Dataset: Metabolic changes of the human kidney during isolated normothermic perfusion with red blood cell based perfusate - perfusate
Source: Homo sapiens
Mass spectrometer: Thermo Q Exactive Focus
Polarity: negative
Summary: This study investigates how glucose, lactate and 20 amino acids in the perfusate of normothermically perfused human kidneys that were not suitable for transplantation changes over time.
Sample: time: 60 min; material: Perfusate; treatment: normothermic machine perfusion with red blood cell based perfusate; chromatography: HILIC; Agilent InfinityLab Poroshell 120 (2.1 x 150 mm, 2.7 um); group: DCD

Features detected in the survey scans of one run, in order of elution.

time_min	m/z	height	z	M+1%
8.15	207.068	9.4e4	-	-
8.15	207.139	3.0e4	-	-
8.15	123.902	1.6e5	-	-
8.15	118.927	4.2e4	-	-
8.17	257.088	4.3e4	-	-
8.17	181.005	8.6e4	-	-
8.18	71.014	1.5e5	-	-
8.18	323.096	1.3e5	-	-
8.18	152.996	1.0e5	-	-
8.18	335.074	4.1e4	-	-
8.18	263.075	2.1e5	-	-
8.18	361.135	1.8e5	-	-
8.18	243.046	3.9e4	-	-
8.19	181.008	7.8e4	-	-
8.20	299.007	1.3e5	-	-
8.20	160.061	7.9e4	-	-
8.20	119.069	3.9e4	-	-
8.20	71.014	1.4e5	-	-
8.20	171.041	1.0e5	-	-
8.20	181.137	1.0e5	-	-
8.20	267.091	5.3e4	-	-
8.21	203.053	2.4e5	-	-
8.21	116.035	6.1e4	-	-
8.22	243.097	7.9e4	-	-
8.22	125.900	4.8e4	-	-
8.22	385.133	3.9e4	-	-
8.22	353.119	3.3e4	-	-
8.23	348.104	3.4e4	-	-
8.23	178.944	3.2e4	-	-
8.24	71.013	1.3e5	-	-
8.25	329.128	4.0e4	-	-
8.25	228.081	3.6e4	-	-
8.25	249.061	3.6e4	-	-
8.25	292.115	3.3e4	-	-
8.26	373.141	1.8e5	-	-
8.26	246.071	1.7e5	-	-
8.26	138.860	4.4e4	-	-
8.27	229.119	1.9e5	1	13
8.27	105.019	7.1e4	-	-
8.27	326.109	3.9e4	-	-
8.27	399.127	6.2e4	-	-
8.27	332.096	6.0e4	-	-
8.27	450.147	3.6e4	-	-
8.28	150.017	3.1e4	-	-
8.28	210.038	1.3e5	-	-
8.28	184.079	3.9e4	-	-
8.28	129.032	3.0e4	-	-
8.29	227.960	2.1e5	-	-
8.29	278.093	8.1e4	-	-
8.29	468.157	7.2e4	-	-
8.30	415.121	9.3e4	-	-
8.30	185.993	3.8e4	-	-
8.30	245.064	3.4e4	-	-
8.30	314.118	1.4e5	-	-
8.30	71.014	1.2e5	-	-
8.30	181.005	9.9e4	-	-
8.30	213.012	6.5e4	-	-
8.30	279.060	4.0e4	-	-
8.30	119.000	3.8e4	-	-
8.31	315.142	4.2e4	-	-
8.31	105.019	6.5e4	-	-
8.33	181.008	7.7e4	-	-
8.34	119.070	3.4e4	-	-
8.34	71.014	1.1e5	-	-
8.34	119.000	3.8e4	-	-
8.34	266.049	3.3e4	-	-
8.35	432.136	6.2e4	-	-
8.35	181.136	8.5e4	-	-
8.35	209.064	3.6e4	-	-
8.36	215.129	6.8e4	-	-
8.36	310.150	6.5e4	-	-
8.36	115.004	3.1e4	-	-
8.37	125.900	4.9e4	-	-
8.37	346.150	1.5e5	-	-
8.37	353.144	4.6e4	-	-
8.37	229.070	3.1e4	-	-
8.38	281.997	5.1e4	-	-
8.38	267.060	4.7e4	-	-
8.38	125.900	4.3e4	-	-
8.39	127.076	1.5e5	-	-
8.40	508.167	5.7e4	-	-
8.40	141.067	1.7e5	-	-
8.40	312.166	1.3e5	-	-
8.40	306.993	6.9e4	-	-
8.40	472.143	3.6e4	-	-
8.40	347.153	3.6e4	-	-
8.40	348.070	3.5e4	-	-
8.41	375.058	5.5e4	-	-
8.41	71.014	8.9e4	-	-
8.41	365.120	8.1e4	-	-
8.42	368.139	7.8e4	-	-
8.44	147.045	4.9e4	-	-
8.46	125.900	4.1e4	-	-
8.47	144.066	3.8e4	-	-
8.48	284.049	1.0e5	-	-
8.50	119.001	3.2e4	-	-
8.51	181.007	4.4e4	-	-
8.51	218.103	4.8e4	-	-
8.52	181.138	3.6e4	-	-
8.52	119.070	3.1e4	-	-
8.54	287.082	7.0e4	-	-
8.54	223.061	3.7e4	-	-
8.56	125.900	4.7e4	-	-
8.57	173.045	4.8e4	-	-
8.60	348.041	3.9e4	-	-
8.61	212.090	9.6e4	-	-
8.61	417.173	4.8e4	-	-
8.61	171.041	3.1e4	-	-
8.62	226.075	7.2e4	-	-
8.62	305.100	6.0e4	-	-
8.62	119.070	3.3e4	-	-
8.63	187.072	1.8e5	1	10
8.65	132.091	3.4e4	-	-
8.65	171.077	4.6e4	-	-
8.65	180.957	3.7e4	-	-
8.66	131.084	3.3e4	-	-
8.67	284.982	5.4e4	-	-
8.67	125.900	4.1e4	-	-
8.67	270.034	5.8e4	-	-
8.67	389.083	3.3e4	-	-
8.71	278.093	8.3e4	-	-
8.71	140.986	8.2e4	-	-
8.71	119.070	3.1e4	-	-
8.72	125.900	3.4e4	-	-
8.76	132.900	4.3e4	-	-
8.76	287.081	7.8e4	-	-
8.77	529.192	4.9e4	-	-
8.78	279.089	2.9e5	-	-
8.78	278.093	7.5e4	-	-
8.78	125.900	3.9e4	-	-
8.80	264.092	8.2e4	-	-
8.84	201.113	1.3e5	-	-
8.84	125.900	3.6e4	-	-
8.85	119.069	3.6e4	-	-
8.86	123.027	3.1e4	-	-
8.86	490.168	3.1e4	-	-
8.87	245.139	4.8e4	-	-
8.88	125.900	4.3e4	-	-
8.89	299.070	3.2e4	-	-
8.90	176.983	7.6e4	-	-
8.94	140.986	8.3e4	-	-
8.94	158.061	3.8e4	-	-
8.95	310.114	2.0e5	1	13
8.95	137.035	8.2e4	-	-
8.95	308.098	6.3e4	-	-
8.95	177.096	4.7e4	-	-
8.95	254.981	3.6e4	-	-
8.97	191.031	3.0e4	-	-
8.98	227.960	6.7e4	-	-
8.99	125.900	4.3e4	-	-
8.99	306.130	3.6e4	-	-
9.00	213.013	3.4e4	-	-
9.03	173.057	5.2e4	-	-
9.05	150.039	4.7e4	-	-
9.05	214.022	4.4e4	-	-
9.06	154.965	1.6e5	-	-
9.06	243.135	6.2e4	-	-
9.07	140.986	9.1e4	-	-
9.08	330.122	5.5e4	-	-
9.08	339.093	1.5e5	-	-
9.08	431.140	5.6e4	-	-
9.08	119.000	3.7e4	-	-
9.11	140.986	8.9e4	-	-
9.11	306.086	7.0e4	-	-
9.11	434.115	5.5e4	-	-
9.18	399.114	8.7e4	1	19
9.18	375.070	6.0e4	-	-
9.19	140.986	9.6e4	-	-
9.20	119.069	3.8e4	-	-
9.24	119.001	3.3e4	-	-
9.28	292.115	7.2e4	-	-
9.28	402.089	1.7e5	-	-
9.28	326.088	9.9e4	-	-
9.29	186.060	5.8e4	-	-
9.29	119.000	3.9e4	-	-
9.32	141.067	4.4e4	-	-
9.34	332.084	2.1e5	-	-
9.35	328.124	4.7e4	-	-
9.36	119.001	3.3e4	-	-
9.36	119.070	4.1e4	-	-
9.38	114.020	4.3e4	-	-
9.39	270.034	4.7e4	-	-
9.39	218.103	3.4e4	-	-
9.45	283.078	3.3e4	-	-
9.46	276.054	3.4e4	-	-
9.47	262.069	8.7e4	-	-
9.48	202.048	5.1e4	-	-
9.49	105.019	1.7e5	-	-
9.49	467.153	7.1e4	-	-
9.50	265.044	7.3e4	-	-
9.50	131.038	4.0e4	-	-
9.51	198.074	7.5e4	-	-
9.53	411.093	5.9e4	-	-
9.54	206.010	3.9e4	-	-
9.58	142.975	3.3e4	-	-
9.58	229.119	2.4e5	1	12
9.62	187.097	2.9e5	1	10
9.65	130.957	3.1e4	-	-
9.67	196.059	7.0e4	-	-
9.69	91.004	4.8e4	-	-
